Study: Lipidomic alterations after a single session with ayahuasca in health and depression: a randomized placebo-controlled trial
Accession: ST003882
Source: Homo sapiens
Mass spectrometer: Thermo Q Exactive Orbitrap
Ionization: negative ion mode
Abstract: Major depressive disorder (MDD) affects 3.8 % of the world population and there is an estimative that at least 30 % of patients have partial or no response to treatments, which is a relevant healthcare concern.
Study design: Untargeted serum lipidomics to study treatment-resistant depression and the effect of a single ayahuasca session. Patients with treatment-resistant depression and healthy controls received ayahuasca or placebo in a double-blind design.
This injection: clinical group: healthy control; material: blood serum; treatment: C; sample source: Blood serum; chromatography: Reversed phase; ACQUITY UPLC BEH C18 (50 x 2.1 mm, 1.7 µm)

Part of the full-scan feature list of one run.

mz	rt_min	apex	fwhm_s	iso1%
153.019	0.75	1.2e5	6	-
567.208	0.75	1.2e5	3	-
259.028	0.75	1.1e5	3	-
189.077	0.75	1.1e5	8	-
213.077	0.75	1.0e5	6	-
562.996	0.75	7.3e4	4	-
261.134	0.75	6.9e4	28	-
201.113	0.76	4.1e5	5	-
236.856	0.76	3.9e5	4	-
192.958	0.76	3.8e5	5	-
131.035	0.76	3.3e5	6	-
156.916	0.76	3.3e5	4	-
255.087	0.76	3.2e5	4	-
270.798	0.76	3.0e5	4	-
266.804	0.76	2.9e5	4	-
150.887	0.76	2.8e5	4	-
245.103	0.76	2.7e5	4	-
132.954	0.76	2.6e5	4	-
174.937	0.76	2.5e5	3	-
147.030	0.76	2.4e5	5	-
294.815	0.76	2.3e5	4	-
437.145	0.76	2.2e5	3	-
231.087	0.76	2.1e5	4	-
318.832	0.76	2.0e5	4	-
352.773	0.76	1.9e5	4	-
202.997	0.76	1.9e5	7	-
115.004	0.76	1.8e5	5	-
133.014	0.76	1.8e5	4	-
350.776	0.76	1.7e5	4	-
355.035	0.76	1.5e5	3	-
194.955	0.76	1.5e5	4	-
203.056	0.76	1.4e5	5	-
328.756	0.76	1.4e5	3	-
214.874	0.76	1.3e5	3	-
230.916	0.76	1.3e5	7	-
272.795	0.76	1.2e5	3	-
410.732	0.76	1.2e5	4	-
229.108	0.76	1.1e5	10	-
247.082	0.76	1.0e5	3	-
188.006	0.76	9.7e4	3	-
199.061	0.76	9.3e4	4	-
159.030	0.76	9.1e4	3	-
255.124	0.76	8.9e4	40	-
183.016	0.76	8.8e4	4	-
257.176	0.76	8.1e4	13	-
229.144	0.76	7.2e4	51	-
178.963	0.77	4.7e5	7	-
256.919	0.77	4.5e5	5	-
176.901	0.77	4.2e5	4	-
268.801	0.77	4.1e5	4	-
165.019	0.77	4.0e5	4	-
169.834	0.77	3.7e5	4	-
152.884	0.77	3.3e5	3	-
136.863	0.77	3.1e5	6	-
178.051	0.77	2.8e5	3	-
292.818	0.77	2.6e5	4	-
171.832	0.77	2.6e5	4	-
215.092	0.77	2.6e5	7	-
281.974	0.77	1.9e5	6	-
326.759	0.77	1.8e5	3	-
178.898	0.77	1.8e5	4	-
132.900	0.77	1.5e5	3	-
351.121	0.77	1.5e5	3	-
273.098	0.77	1.2e5	4	-
227.093	0.77	1.2e5	7	-
229.054	0.77	1.2e5	4	-
287.114	0.77	1.2e5	5	-
241.072	0.77	1.1e5	7	-
220.941	0.77	1.1e5	3	-
470.688	0.77	1.1e5	3	-
408.735	0.77	9.9e4	3	-
303.145	0.77	8.7e4	11	-
312.920	0.77	8.5e4	6	-
528.646	0.77	8.2e4	3	-
315.181	0.77	7.8e4	5	-
168.029	0.77	6.8e4	7	-
290.906	0.78	4.4e5	3	-
315.145	0.78	2.5e5	5	22
171.066	0.78	2.5e5	4	-
182.032	0.78	2.3e5	5	-
269.901	0.78	2.1e5	8	-
397.205	0.78	1.9e5	3	-
198.975	0.78	1.7e5	5	-
445.208	0.78	1.6e5	4	-
125.900	0.78	1.5e5	17	-
273.134	0.78	1.4e5	9	-
258.904	0.78	1.3e5	5	-
181.051	0.78	1.3e5	5	-
127.076	0.78	1.2e5	7	-
301.129	0.78	1.2e5	6	-
437.127	0.78	9.5e4	4	-
157.050	0.78	9.5e4	40	-
274.897	0.78	9.2e4	6	-
283.155	0.78	8.4e4	10	-
301.166	0.78	7.7e4	26	-
141.011	0.80	4.1e5	8	-
380.032	0.80	4.0e5	3	-
424.856	0.80	3.7e5	2	-
373.897	0.80	3.6e5	2	-
469.885	0.80	3.2e5	2	-
430.835	0.80	2.8e5	2	-
271.985	0.80	2.7e5	2	-
267.124	0.80	2.2e5	4	-
508.812	0.80	2.2e5	3	-
448.846	0.80	1.6e5	2	-
372.886	0.80	1.6e5	6	-
290.883	0.80	1.5e5	7	-
350.850	0.80	1.3e5	7	-
185.082	0.81	3.0e5	7	-
282.948	0.81	2.9e5	7	-
213.013	0.81	2.5e5	3	-
103.040	0.81	1.5e5	9	-
142.910	0.81	1.3e5	10	-
168.999	0.81	8.7e4	28	-
185.994	0.81	7.8e4	4	-
140.971	0.82	2.2e5	6	-
209.004	0.82	1.9e5	33	-
131.071	0.82	1.5e5	8	-
149.061	0.82	1.3e5	12	-
373.010	0.82	1.2e5	15	-
137.036	0.83	1.4e5	5	-
117.056	0.83	1.4e5	9	-
159.102	0.83	1.2e5	13	-
283.028	0.83	8.3e4	50	-
172.965	0.83	7.3e4	12	-
185.044	0.83	7.1e4	9	-
239.096	0.83	6.8e4	14	-
147.963	0.85	1.6e5	8	-
172.106	0.85	7.7e4	10	-
146.046	0.86	2.6e5	6	-
311.140	0.86	1.8e5	5	-
178.095	0.86	1.6e5	14	-
309.171	0.86	1.5e5	5	-
297.008	0.86	1.2e5	24	-
146.971	0.86	1.1e5	6	-
329.233	0.86	9.0e4	5	-
227.053	0.86	7.2e4	5	-
274.972	0.87	4.0e5	66	-
242.176	0.87	3.0e5	5	-
418.967	0.87	1.8e5	23	-
221.155	0.87	1.8e5	4	-
449.150	0.87	1.7e5	6	-
220.146	0.87	8.5e4	5	-
163.076	0.87	8.4e4	13	-
449.098	0.87	7.5e4	35	-
351.134	0.87	7.2e4	3	-
269.131	0.88	3.8e5	4	18
375.178	0.88	3.6e5	4	31
236.105	0.88	3.4e5	4	-
358.945	0.88	2.7e5	30	-
141.061	0.88	2.3e5	13	-
144.028	0.88	1.9e5	7	-
378.153	0.88	1.6e5	3	-
447.134	0.88	1.3e5	4	-
181.009	0.88	1.3e5	31	-
230.028	0.88	9.2e4	6	-
345.015	0.88	8.8e4	22	-
209.067	0.88	8.5e4	10	-
187.134	0.88	8.3e4	27	-
249.149	0.88	8.2e4	30	-
315.181	0.88	7.5e4	10	-
285.207	0.88	7.5e4	22	-
147.014	0.88	7.4e4	7	-
174.002	0.90	3.3e5	5	-
239.129	0.90	3.0e5	5	-
195.139	0.90	1.6e5	4	-
146.983	0.90	1.5e5	4	-
327.000	0.90	9.9e4	47	-
145.087	0.90	8.1e4	47	-
283.192	0.90	7.9e4	13	-
257.052	0.90	7.2e4	20	-
171.027	0.91	4.0e5	8	-
151.026	0.91	1.8e5	4	-
262.989	0.91	1.1e5	13	-
500.916	0.91	1.1e5	24	-
467.313	0.91	1.1e5	13	-
263.012	0.91	9.0e4	29	-
616.822	0.91	6.8e4	21	-
556.856	0.92	1.6e5	19	-
404.104	0.92	1.1e5	3	-
341.109	0.92	1.1e5	4	-
172.966	0.92	8.3e4	7	-
140.972	0.93	2.2e5	11	-
478.934	0.93	1.8e5	30	-
496.890	0.93	1.4e5	32	-
144.028	0.93	1.4e5	7	-
415.887	0.93	9.6e4	81	-
401.130	0.93	8.6e4	3	-
212.835	0.93	7.5e4	13	-
239.077	0.94	4.7e5	4	-
279.039	0.94	1.9e5	4	-
306.058	0.94	1.6e5	4	-
263.018	0.94	1.2e5	4	-
214.833	0.94	9.6e4	32	-
143.035	0.96	4.2e5	5	-
101.024	0.96	3.9e5	4	-
199.038	0.96	2.0e5	4	-
131.035	0.96	1.7e5	7	-
243.062	0.96	1.5e5	4	-
469.029	0.96	1.1e5	22	-
149.045	0.96	1.0e5	4	-
293.049	0.96	8.1e4	4	-
225.062	0.96	7.7e4	4	-
281.036	0.96	7.2e4	4	-
124.007	0.97	3.7e5	4	-
223.082	0.97	3.3e5	5	-
163.061	0.97	9.8e4	7	-
225.113	0.97	7.4e4	22	-
141.028	0.97	7.0e4	10	-
224.023	0.98	2.4e5	33	-
221.067	0.98	1.9e5	7	-
125.900	0.98	1.4e5	21	-
169.123	0.98	1.0e5	8	-
463.012	0.98	9.9e4	24	-
467.192	0.99	2.4e5	4	-
306.026	0.99	2.0e5	27	-
135.031	0.99	1.6e5	4	-
277.181	0.99	1.3e5	4	-
125.043	0.99	1.3e5	64	-
440.949	0.99	1.0e5	13	-
379.156	0.99	8.6e4	3	-
241.181	0.99	8.0e4	34	-
151.040	1.01	3.1e5	11	-
291.008	1.01	2.0e5	27	-
181.072	1.01	1.8e5	7	-
217.048	1.01	1.8e5	7	-
146.960	1.01	1.2e5	4	-
141.026	1.01	1.0e5	25	-
407.171	1.01	9.7e4	4	-
388.029	1.01	9.3e4	22	-
343.140	1.01	7.0e4	7	-
334.993	1.02	9.7e4	41	-
213.056	1.02	8.0e4	7	-
257.176	1.02	8.0e4	5	-
182.988	1.02	7.6e4	8	-
131.061	1.02	7.3e4	24	-
375.181	1.03	4.2e5	5	34
277.108	1.03	3.2e5	4	-
136.017	1.03	1.5e5	7	-
517.205	1.03	1.4e5	5	-
309.174	1.03	1.4e5	4	-
456.843	1.03	7.2e4	24	-
262.070	1.03	7.2e4	5	-
357.156	1.04	4.3e5	5	-
141.061	1.04	2.2e5	16	-
141.028	1.04	8.1e4	15	-
287.044	1.04	7.6e4	33	-
333.111	1.05	3.4e5	5	21
301.144	1.05	1.4e5	7	-
376.891	1.05	1.2e5	11	-
183.033	1.05	8.6e4	36	-
275.971	1.05	7.9e4	58	-
403.197	1.05	7.2e4	27	-
514.324	1.07	2.0e5	4	-
487.306	1.07	1.5e5	4	-
112.002	1.07	1.1e5	34	-
240.945	1.07	1.1e5	72	-
360.130	1.07	7.5e4	4	-
183.139	1.07	7.5e4	5	-
480.187	1.08	3.7e5	6	26
307.993	1.08	1.7e5	65	-
421.224	1.08	9.7e4	4	-
112.052	1.08	8.3e4	4	-
353.200	1.08	8.1e4	5	-
259.155	1.08	7.6e4	28	-
463.197	1.09	2.3e5	5	-
393.171	1.09	1.7e5	7	-
352.949	1.09	1.4e5	8	-
237.950	1.09	1.3e5	6	-
424.198	1.09	6.8e4	4	-
396.146	1.10	1.5e5	5	-
168.030	1.10	7.1e4	62	-
769.336	1.12	2.7e5	5	47
285.086	1.12	1.2e5	7	-
158.061	1.12	1.2e5	6	-
165.041	1.12	9.9e4	16	-
290.905	1.12	7.0e4	13	-
796.355	1.13	4.1e5	5	45
313.119	1.13	1.1e5	4	-
491.228	1.14	3.2e5	5	31
271.228	1.14	1.2e5	10	-
183.005	1.14	7.6e4	30	-
212.090	1.15	3.4e5	9	-
246.075	1.15	1.5e5	8	-
283.191	1.15	7.9e4	35	-
249.049	1.15	7.7e4	6	-
429.124	1.15	6.8e4	4	-
147.963	1.17	1.7e5	62	-
170.043	1.17	9.5e4	7	-
198.075	1.18	1.9e5	7	-
289.908	1.18	9.0e4	53	-
196.059	1.18	8.2e4	4	-
417.191	1.19	1.3e5	5	-
197.155	1.19	1.1e5	6	-
127.051	1.19	7.2e4	6	-
219.106	1.20	4.4e5	4	-
835.391	1.20	4.0e5	5	44
114.056	1.20	1.9e5	5	-
146.972	1.20	1.4e5	20	-
236.992	1.20	9.8e4	52	-
172.966	1.20	8.9e4	8	-
172.950	1.20	8.6e4	27	-
294.942	1.20	7.3e4	61	-
147.970	1.20	6.9e4	53	-
141.011	1.21	4.3e5	11	-
144.028	1.21	1.9e5	17	-
410.162	1.21	1.9e5	7	-
407.187	1.21	1.6e5	7	-
316.924	1.21	1.5e5	39	-
505.244	1.21	9.3e4	4	-
654.808	1.21	8.7e4	22	-
230.039	1.23	2.5e5	13	-
146.960	1.23	1.3e5	14	-
122.033	1.23	7.7e4	150	-
285.207	1.23	7.6e4	4	-
227.065	1.24	1.8e5	9	-
433.955	1.24	1.4e5	23	-
695.299	1.25	2.5e5	6	48
474.854	1.25	2.2e5	38	-
477.249	1.25	2.0e5	5	-
257.052	1.25	1.1e5	7	-
543.284	1.25	9.4e4	64	-
495.179	1.25	8.4e4	5	-
140.973	1.26	1.8e5	18	-
659.322	1.26	8.2e4	5	-
278.000	1.28	3.0e5	64	-
189.013	1.28	1.3e5	10	-
355.978	1.29	4.1e5	65	-
758.046	1.29	3.2e5	5	-
755.071	1.29	1.1e5	4	-
111.020	1.29	6.8e4	15	-
519.260	1.30	9.3e4	5	-
365.888	1.30	6.8e4	18	-
241.181	1.31	8.6e4	42	-
759.050	1.33	1.4e5	4	49
319.228	1.34	2.6e5	4	-
131.061	1.34	7.6e4	21	-
147.013	1.34	7.6e4	38	-
775.369	1.35	9.1e4	4	-
461.239	1.35	6.8e4	7	-
424.177	1.36	1.2e5	12	-
125.900	1.38	1.1e5	16	-
421.203	1.38	9.6e4	7	-
141.011	1.39	4.0e5	37	-
761.354	1.39	2.8e5	5	50
238.994	1.39	2.1e5	16	-
144.028	1.39	2.1e5	25	-
270.935	1.39	1.7e5	27	-
162.940	1.39	1.4e5	12	-
146.960	1.39	1.4e5	6	-
142.975	1.39	1.3e5	13	-
430.861	1.39	1.2e5	27	27
764.328	1.39	1.2e5	5	-
412.905	1.40	2.4e5	14	-
141.063	1.40	1.6e5	13	-
352.938	1.40	1.4e5	8	-
146.971	1.40	1.3e5	10	-
403.000	1.40	1.3e5	13	-
408.879	1.40	9.1e4	25	-
374.920	1.40	7.7e4	26	-
221.067	1.40	7.6e4	44	-
330.901	1.41	2.6e5	10	-
625.164	1.41	1.1e5	4	-
203.028	1.41	8.7e4	16	-
434.886	1.41	8.4e4	19	-
200.174	1.43	1.5e5	7	-
533.275	1.44	4.3e5	5	35
173.045	1.44	7.8e4	29	-
689.176	1.45	1.5e5	4	-
1077.520	1.46	7.6e4	7	-
753.189	1.48	1.4e5	7	-
172.965	1.49	8.9e4	10	-
339.290	1.50	7.8e4	14	-
140.986	1.51	8.4e4	51	-
146.972	1.52	1.5e5	10	-
413.197	1.52	1.1e5	5	-
534.820	1.52	1.1e5	9	-
987.091	1.52	1.0e5	4	-
125.900	1.52	1.0e5	15	-
817.201	1.52	8.8e4	4	-
116.080	1.52	8.0e4	88	-
150.989	1.52	7.0e4	11	-
499.171	1.54	9.1e4	4	-
175.097	1.54	7.6e4	34	-
469.140	1.55	2.1e5	4	-
393.904	1.55	1.2e5	36	-
140.974	1.55	1.2e5	4	-
431.183	1.55	8.7e4	4	-
364.928	1.55	8.0e4	42	-
471.136	1.55	7.6e4	4	-
225.186	1.56	2.7e5	7	-
467.312	1.56	1.6e5	16	-
448.846	1.56	7.5e4	23	-
234.103	1.57	8.6e4	4	-
203.023	1.59	7.2e4	33	-
172.950	1.60	9.0e4	23	-
575.286	1.61	9.9e4	5	-
360.879	1.61	7.5e4	9	-
146.972	1.65	1.2e5	10	-
315.927	1.66	4.0e5	66	-
